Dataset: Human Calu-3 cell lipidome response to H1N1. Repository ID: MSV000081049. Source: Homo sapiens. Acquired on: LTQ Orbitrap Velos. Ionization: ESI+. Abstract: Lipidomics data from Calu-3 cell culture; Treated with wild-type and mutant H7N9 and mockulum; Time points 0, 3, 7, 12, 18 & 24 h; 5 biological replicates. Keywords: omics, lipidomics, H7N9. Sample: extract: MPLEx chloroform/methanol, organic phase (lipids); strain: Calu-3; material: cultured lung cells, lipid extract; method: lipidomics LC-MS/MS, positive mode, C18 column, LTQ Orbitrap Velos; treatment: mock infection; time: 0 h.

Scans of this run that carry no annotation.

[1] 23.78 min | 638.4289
622.3623 24
621.4796 46
583.2713 999
582.2765 261
581.4512 38
579.4297 20
439.4640 34
380.4240 35

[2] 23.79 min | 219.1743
203.1947 999
201.1450 255
189.9861 46
188.0277 80
177.9058 196
163.1549 253
161.1793 211
159.0849 47
149.0851 104
145.1509 226
140.9535 63
95.1036 216

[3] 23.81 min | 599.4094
537.1692 20
475.3753 84
344.1522 99
343.1493 62
221.1805 365
220.1775 999
219.1741 934
186.9625 22
163.1111 41
146.9814 45

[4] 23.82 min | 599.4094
590.9431 48
582.1566 570
580.5940 60
543.3032 41
526.2944 95
525.4080 39
475.4245 107
343.2259 34
221.0676 390
220.0869 999
219.0835 788

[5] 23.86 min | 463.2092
463.2087 459
461.1933 236
460.1914 30
459.1778 69
235.2055 25
224.9789 999
223.9782 183
222.9768 28
208.9839 43
207.9753 30

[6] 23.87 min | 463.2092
461.2195 999
460.2021 275
459.2243 83
446.3879 47
445.3840 199
444.3217 62
443.2572 69
407.2570 30
405.1211 23
403.2528 21
235.2212 20

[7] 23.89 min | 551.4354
533.1487 21
295.1676 999
239.1907 24

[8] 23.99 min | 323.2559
321.2264 789
313.0436 119
306.1221 190
305.2245 999
281.1733 547
280.1478 98
264.2780 213
245.1690 318
235.7717 98
235.0757 204
219.1821 476
211.0284 106
208.9648 540
131.1574 70

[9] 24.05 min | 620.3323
612.4155 240
604.3931 223
603.6730 295
602.4152 999
590.0079 211
577.4015 334
575.4520 106
565.3661 498
564.6890 510
563.7237 212
562.3390 294
561.1197 82
560.4543 514
555.8880 86
549.0338 152
546.3917 373
533.3392 207
475.3623 818
447.4442 111
350.2850 48
334.1202 172
319.1620 143
279.3471 118
233.0416 128
219.0995 94
153.1678 182
113.1458 94

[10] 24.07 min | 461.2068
459.2061 999
458.2345 338
457.2115 41
446.0421 21
444.2979 79
443.3334 182
442.0788 132
430.3094 75
426.3517 22
425.4971 21
420.2101 32
419.2591 33
416.3415 21
413.4732 26
405.2701 22
401.2866 30
377.3358 23
373.9292 27
362.2056 28
341.2743 86
266.0447 21
235.1761 132
218.1668 22
204.9831 48

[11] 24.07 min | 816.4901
646.3185 22
633.5110 35
419.2309 20
185.0769 41
184.0730 999
146.9818 48

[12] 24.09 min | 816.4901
801.4026 62
799.4846 156
798.6708 454
793.9736 49
785.4730 41
784.5247 80
780.7545 44
770.8164 92
758.5453 43
757.5332 999
729.6909 45
718.7222 65
697.6864 71
647.6868 38
633.6560 91
631.6664 168
604.6362 37
598.3123 78
597.3459 124
560.8307 91
560.0146 131
549.9570 41
463.2555 51
462.2042 58
461.2513 38
301.1984 41
286.0714 37
184.0602 261

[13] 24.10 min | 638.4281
603.6210 31
595.4211 39
582.2441 999
581.2393 124
526.1818 280
525.1755 79
524.9879 30
394.0905 88
393.0880 113
337.0248 59
247.7449 38
244.0934 30
238.0478 34
217.2588 33
184.0721 113
169.1588 27
165.0271 30
162.8202 27
115.8868 25
100.1199 28
99.0358 26

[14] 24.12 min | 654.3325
636.4749 117
629.2880 47
598.3691 147
597.2840 156
596.4541 999
592.4380 40
581.4100 39
570.3536 45
566.4574 37
556.1497 44
541.2391 40
534.7650 77
481.4521 70
466.2951 72
438.3200 48
411.3586 50
401.1445 34
398.2269 296
397.4449 101
380.2804 38
379.1483 70
369.3472 47
340.1986 35
306.1221 68
296.1634 128
289.3010 37
227.1508 43
170.1283 37

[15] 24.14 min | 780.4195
780.4193 759
752.4246 41
724.3552 28
721.4785 20
720.3981 999
597.4838 75
590.2791 24
575.5015 42
562.2515 222
559.2643 127
544.2410 137
530.2617 157
340.0903 78
242.0787 91
219.1742 93
213.1248 88
200.0806 97
191.1428 103
184.0730 35
146.9817 99

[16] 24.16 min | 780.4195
752.4792 45
724.4357 97
721.5187 252
720.4272 999
597.5612 33
562.2783 315
559.2836 66
544.2961 217
506.2679 31
340.0900 34
242.0568 35

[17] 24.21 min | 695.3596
622.8355 199
576.6195 197
506.3521 669
477.3374 192
418.4165 183
394.1811 186
248.1796 208
247.9926 188
231.1590 210
184.0727 999
170.1759 177
147.9744 177
131.0064 227
90.9573 180

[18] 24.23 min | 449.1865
431.4401 30
417.1678 245
393.1421 140
285.1343 26
243.0034 999
146.9854 63

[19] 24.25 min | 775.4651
766.3500 187
758.5656 200
757.5907 362
739.8188 112
732.1439 139
725.5870 88
717.6525 120
716.7421 147
715.3815 88
714.3782 75
698.4830 210
697.5712 78
690.3691 63
687.3917 183
675.5612 67
647.8085 117
645.1162 90
557.2450 100
521.3201 67
519.3916 358
518.5796 108
510.4585 68
463.2914 292
456.5255 74
211.0184 82
210.1281 176
185.0627 234
184.0692 999

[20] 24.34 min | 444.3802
428.1838 819
427.3696 849
418.0266 287
413.6650 210
408.8349 521
408.1669 300
389.1777 751
386.7824 496
383.4147 432
374.1759 343
356.2654 261
349.2447 190
343.0659 168
342.3450 364
337.3275 569
326.1923 162
325.3739 999
301.1731 690
285.2566 399
257.2124 278
247.2571 587
212.9948 485
204.9562 375
200.8556 256
183.1169 542
164.9890 333
131.0525 636
117.0163 170

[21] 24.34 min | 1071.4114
1007.8484 49
857.1527 50
695.7841 47
634.5049 51
595.3090 40
593.5795 46
589.7245 48
529.1166 78
520.3076 39
511.1057 999
497.0805 73
479.0811 340
433.1203 723
358.4119 39
347.0840 186
345.3869 39
322.9833 42
304.9405 211
287.1125 41
278.2066 59
261.1765 41
221.0756 49
159.9641 40
159.2095 37
105.1185 42
91.0806 39

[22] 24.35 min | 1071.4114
1053.5021 35
1039.5873 76
1015.4026 999
1013.9017 30
983.3615 166
959.3939 330
937.3295 39
927.3334 79
881.2505 34
815.4963 37
575.0952 25
573.4835 142
567.1588 839
511.1253 901
479.1695 54
433.0697 258
347.0212 35
305.0886 25

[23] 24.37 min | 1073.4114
855.8964 69
825.0225 55
801.9856 62
773.8132 56
772.0054 58
722.0210 59
639.0084 56
537.6663 64
533.9720 62
531.1207 80
513.1051 999
512.1088 134
499.0931 57
481.0785 343
435.1173 724
434.1233 153
433.1203 115
349.0826 170
322.9502 52
306.9377 129
289.3583 55
289.1027 89
193.9448 50
181.2226 44
134.9052 50
131.8220 59

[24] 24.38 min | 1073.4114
1041.4604 61
1018.5005 29
1017.3833 999
1016.4204 87
985.4364 159
961.4269 471
960.7142 27
939.4954 30
929.2769 159
883.3090 56
569.9282 35
569.1733 701
568.3243 160
567.2126 73
513.1823 541
512.2363 60
511.2998 78
481.1749 83
435.1632 230
434.1727 37
433.3968 53

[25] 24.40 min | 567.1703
511.1064 999
479.0801 115
451.1283 21
433.1197 251
333.0674 21
315.0566 33
304.9398 20
287.1064 39

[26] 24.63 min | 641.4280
625.0985 120
624.3011 151
623.3602 851
621.1083 77
598.9442 78
585.1700 999
584.2064 159
583.3929 409
581.3515 517
579.4282 131
569.2898 87
567.4479 128
561.4745 136
556.3666 219
545.1193 135
542.5583 86
521.2860 98
519.3939 95
497.5134 133
464.5298 84
455.2657 103
450.0112 77
406.2291 82
401.2861 107
392.4053 83
329.0345 77
313.1598 107
283.2357 97

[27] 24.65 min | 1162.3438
1144.7360 36
1143.9597 28
1135.5358 28
1133.0669 25
1122.4436 30
1116.6809 42
1113.8241 29
1103.9022 36
1101.4877 23
1081.6652 27
1079.4803 175
1077.5054 54
906.3363 20
658.1049 999
657.1780 103
656.1710 42
602.0083 656
600.9728 37
600.1396 62
574.9827 30
570.1221 53
568.1180 22
524.1124 83

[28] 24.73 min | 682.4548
682.4462 999
678.3221 55
668.5705 83
665.4877 171
664.5229 357
652.7982 67
650.5128 106
639.4309 71
638.4332 55
637.4736 990
626.3696 71
625.2961 80
624.3616 142
623.5886 54
622.4868 64
621.7031 88
608.4232 53
597.4223 49
596.6635 57
588.3409 171
584.4822 49
531.6511 83
530.5223 66
506.5237 48
497.5295 58
468.4058 53
427.3946 53
381.0347 65

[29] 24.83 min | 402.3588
384.3397 93
283.2550 129
269.2495 999
174.1187 488
156.1957 34

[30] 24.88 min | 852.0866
836.1066 45
834.9780 999
833.7887 132
830.5067 30
821.4103 47
816.7640 47
809.4277 71
807.6130 45
793.6805 570
792.6412 430
791.4913 96
779.1880 31
772.5188 30
766.9813 93
765.4991 90
764.5564 228
754.6089 142
753.5812 69
749.8925 57
669.9355 32
667.7025 91
647.6074 49
605.5574 36
571.5391 34
570.4163 56
569.3380 73
568.3828 39
567.1106 58
